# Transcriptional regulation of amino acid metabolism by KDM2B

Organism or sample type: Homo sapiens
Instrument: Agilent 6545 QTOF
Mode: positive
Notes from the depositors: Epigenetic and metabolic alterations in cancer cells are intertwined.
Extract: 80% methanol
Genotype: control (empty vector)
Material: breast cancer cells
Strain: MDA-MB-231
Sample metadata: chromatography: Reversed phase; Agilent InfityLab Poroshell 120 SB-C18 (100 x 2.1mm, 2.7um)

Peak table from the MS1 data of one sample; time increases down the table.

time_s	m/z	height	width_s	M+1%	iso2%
520	549.911	5.2e5	5	-	-
520	471.281	4.6e5	4	24	-
520	550.113	4.5e5	5	-	-
520	249.494	4.3e5	63	-	-
520	549.713	4.0e5	5	-	-
520	503.305	4.0e5	4	20	-
520	686.887	3.9e5	5	100	-
520	550.313	2.9e5	5	-	-
520	458.428	2.7e5	5	52	-
520	167.022	2.5e5	10	-	-
520	548.364	2.1e5	4	-	-
521	652.312	2.7e5	5	99	-
521	458.261	1.6e5	6	118	-
521	394.196	1.5e5	4	21	-
521	232.154	3.2e5	30	13	-
521	190.107	2.7e5	5	-	-
521	235.168	1.5e5	120	-	-
523	320.206	2.1e5	43	18	-
523	376.233	1.5e5	33	-	-
523	381.100	1.5e6	4	37	-
523	160.005	3.1e5	81	-	-
523	382.097	2.2e5	4	40	-
523	761.193	1.8e5	4	33	18
524	350.206	6.2e5	4	18	-
524	229.143	2.1e5	12	-	-
524	283.164	1.7e5	3	-	-
524	668.103	1.7e5	4	50	-
524	120.081	1.7e5	4	-	-
525	246.169	7.4e5	11	14	-
525	274.201	7.0e5	10	15	-
526	502.511	2.1e5	5	-	-
526	502.261	1.8e5	5	47	-
526	669.345	1.7e5	5	117	-
526	344.254	5.7e5	4	17	-
526	276.144	4.4e5	13	15	-
526	366.175	3.9e5	5	16	-
527	114.091	2.9e5	164	-	-
528	373.243	1.5e6	5	17	-
528	316.226	1.7e5	19	-	-
528	143.106	3.4e5	7	-	-
